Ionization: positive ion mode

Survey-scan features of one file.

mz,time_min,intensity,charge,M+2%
203.033,2.41,2.9e3,-,-
204.122,2.41,2.9e3,-,-
126.990,2.42,5.5e3,-,-
393.220,2.42,3.5e3,-,-
578.315,2.42,3.2e3,2,-
244.117,2.42,3.1e3,-,-
672.350,2.42,3.0e3,2,-
461.222,2.42,2.8e3,-,-
448.570,2.42,1.2e4,3,-
442.559,2.42,9.0e3,3,-
162.006,2.42,2.7e3,-,-
218.977,2.43,5.0e3,-,-
145.006,2.43,2.9e3,-,-
464.570,2.43,3.9e3,3,-
511.256,2.43,3.2e3,3,-
572.286,2.43,3.1e3,3,-
160.075,2.43,2.7e3,-,-
290.945,2.44,6.3e3,-,-
321.131,2.44,4.1e3,-,-
300.200,2.44,3.7e3,-,-
627.324,2.44,2.8e3,2,-
241.095,2.44,3.8e3,-,-
282.903,2.44,3.3e3,-,-
310.130,2.45,7.4e3,-,-
219.111,2.45,2.9e3,-,-
316.212,2.45,8.8e3,1,-
549.329,2.45,3.0e3,-,-
160.986,2.46,1.3e4,-,-
179.154,2.46,8.1e3,1,-
239.966,2.46,7.4e3,-,-
458.893,2.46,4.2e3,-,-
168.024,2.46,4.1e3,-,-
199.187,2.47,4.1e3,-,-
147.035,2.47,4.1e3,-,-
421.709,2.47,3.7e3,2,-
341.117,2.47,3.7e3,-,-
506.518,2.47,3.7e3,-,-
506.266,2.47,3.3e3,2,-
267.169,2.48,8.1e3,-,-
319.135,2.48,5.0e3,-,-
289.122,2.48,4.9e3,-,-
461.246,2.48,4.2e3,3,-
154.005,2.48,3.9e3,-,-
434.872,2.48,3.8e3,-,-
471.203,2.48,3.2e3,3,-
458.554,2.48,6.2e3,-,-
294.133,2.49,1.4e4,1,-
257.975,2.49,6.1e3,-,-
477.559,2.49,4.3e3,-,-
229.136,2.49,4.2e3,-,-
118.122,2.49,7.1e3,1,-
301.119,2.49,5.1e3,-,-
384.772,2.49,4.2e3,-,-
282.907,2.49,2.9e3,-,-
112.977,2.50,1.5e4,-,-
174.022,2.50,7.4e3,-,-
237.159,2.50,5.0e3,-,-
145.000,2.50,2.7e3,-,-
230.104,2.50,5.8e3,-,-
520.239,2.50,4.4e3,-,-
274.965,2.50,3.1e3,-,-
561.214,2.51,7.3e3,-,-
257.184,2.51,6.0e3,-,-
208.095,2.51,2.9e3,-,-
220.026,2.51,2.9e3,-,-
169.978,2.51,2.8e3,-,-
318.878,2.52,1.4e4,-,-
285.100,2.52,1.3e4,-,-
273.955,2.52,1.2e4,-,-
88.021,2.52,1.1e4,-,-
120.080,2.52,9.5e3,-,-
100.111,2.52,8.5e3,-,-
136.072,2.52,7.2e3,-,-
192.938,2.52,5.0e3,-,-
200.938,2.52,3.2e3,-,-
585.374,2.52,1.6e4,1,-
293.191,2.52,5.4e3,-,-
364.187,2.52,5.3e3,-,-
429.200,2.53,1.2e4,1,-
402.413,2.53,7.1e3,-,-
564.598,2.53,6.5e3,3,-
388.682,2.53,5.5e3,-,-
389.186,2.53,5.4e3,-,-
536.549,2.53,4.5e3,-,-
795.328,2.53,3.5e3,2,-
531.222,2.53,3.2e3,3,-
541.204,2.53,2.7e3,-,-
295.130,2.53,1.8e4,-,-
517.909,2.53,1.1e4,1,-
536.217,2.53,9.7e3,-,-
784.346,2.53,9.2e3,2,-
402.164,2.53,8.7e3,2,-
490.211,2.53,7.5e3,3,-
146.060,2.53,7.3e3,-,-
530.557,2.53,5.7e3,1,-
488.281,2.53,5.3e3,-,-
776.358,2.53,5.3e3,2,-
388.933,2.53,5.3e3,2,-
617.325,2.53,4.8e3,-,-
260.073,2.53,4.7e3,-,-
548.531,2.53,4.5e3,3,-
803.311,2.53,4.0e3,2,-
417.246,2.53,3.5e3,-,-
521.735,2.53,3.2e3,-,-
396.669,2.53,2.7e3,-,-
396.872,2.54,8.6e3,3,-
195.088,2.54,8.3e3,-,-
518.581,2.54,4.8e3,-,-
173.107,2.54,3.8e3,-,-
166.085,2.54,2.9e3,-,-
216.086,2.54,2.9e3,-,-
339.068,2.54,2.8e3,-,-
588.527,2.54,5.3e3,2,-
589.281,2.54,2.9e3,-,-
352.137,2.55,3.5e3,-,-
282.903,2.55,3.1e3,-,-
365.157,2.56,6.6e3,-,-
218.977,2.56,5.0e3,-,-
195.960,2.56,3.3e3,-,-
374.211,2.56,5.7e3,-,-
282.907,2.56,2.7e3,-,-
272.936,2.57,7.9e3,-,-
331.163,2.57,3.8e3,-,-
89.507,2.57,3.7e3,-,-
199.123,2.57,7.9e3,1,-
135.000,2.58,5.2e3,-,-
250.980,2.58,4.0e3,-,-
111.984,2.58,3.3e3,-,-
352.143,2.58,3.1e3,1,-
301.073,2.58,2.8e3,-,-
215.092,2.58,6.1e3,-,-
209.953,2.58,5.7e3,-,-
339.909,2.58,3.8e3,-,-
281.185,2.58,3.7e3,-,-
114.485,2.58,3.0e3,-,-
105.481,2.58,2.8e3,-,-
246.170,2.59,7.7e3,-,-
298.154,2.59,6.2e3,1,-
625.320,2.59,5.0e3,2,-
625.069,2.59,3.6e3,2,-
617.781,2.59,3.3e3,2,-
583.277,2.59,2.8e3,-,-
268.063,2.59,3.7e3,-,-
278.027,2.59,3.0e3,-,-
363.160,2.59,2.8e3,-,-
269.079,2.60,5.8e3,-,-
144.101,2.60,5.2e3,-,-
212.089,2.60,3.6e3,-,-
273.159,2.61,3.4e3,-,-
243.149,2.61,8.3e3,-,-
547.177,2.61,4.8e3,1,-
266.137,2.61,3.4e3,-,-
394.230,2.61,2.7e3,-,-
466.253,2.62,1.0e4,2,-
70.012,2.62,5.7e3,-,-
505.782,2.62,3.4e3,-,-
171.099,2.62,2.7e3,-,-
442.592,2.62,1.3e4,3,-
535.748,2.62,9.8e3,2,-
538.755,2.62,5.0e3,2,-
323.821,2.62,4.9e3,3,-
663.373,2.62,3.3e3,-,-
498.780,2.62,3.2e3,-,-
383.899,2.63,1.3e4,3,-
527.763,2.63,4.6e3,-,-
177.137,2.63,4.0e3,-,-
608.311,2.63,3.9e3,-,-
418.912,2.63,3.7e3,3,-
384.572,2.63,2.8e3,-,-
575.342,2.63,6.0e3,2,-
475.988,2.63,3.3e3,-,-
217.101,2.63,3.1e3,-,-
354.235,2.63,3.0e3,-,-
587.335,2.63,2.9e3,2,-
351.701,2.64,1.6e4,-,-
281.185,2.64,1.1e4,-,-
425.490,2.64,1.0e4,2,-
425.734,2.64,9.3e3,-,-
566.979,2.64,4.9e3,3,-
725.403,2.64,4.5e3,2,-
496.758,2.64,3.2e3,-,-
587.593,2.64,2.7e3,-,-
483.938,2.64,6.1e3,3,-
363.204,2.64,5.9e3,2,-
363.457,2.64,4.7e3,-,-
246.167,2.64,3.0e3,-,-
344.871,2.64,2.7e3,-,-
762.052,2.64,2.7e3,1,-
218.974,2.65,4.5e3,-,-
190.090,2.65,2.8e3,-,-
432.219,2.65,3.0e3,-,-
273.951,2.66,7.2e3,-,-
362.240,2.66,4.4e3,-,-
278.024,2.66,3.0e3,-,-
409.177,2.67,6.1e3,-,-
236.999,2.67,5.1e3,-,-
274.965,2.67,3.4e3,-,-
173.928,2.67,3.3e3,-,-
172.111,2.68,4.3e3,-,-
181.097,2.68,3.8e3,-,-
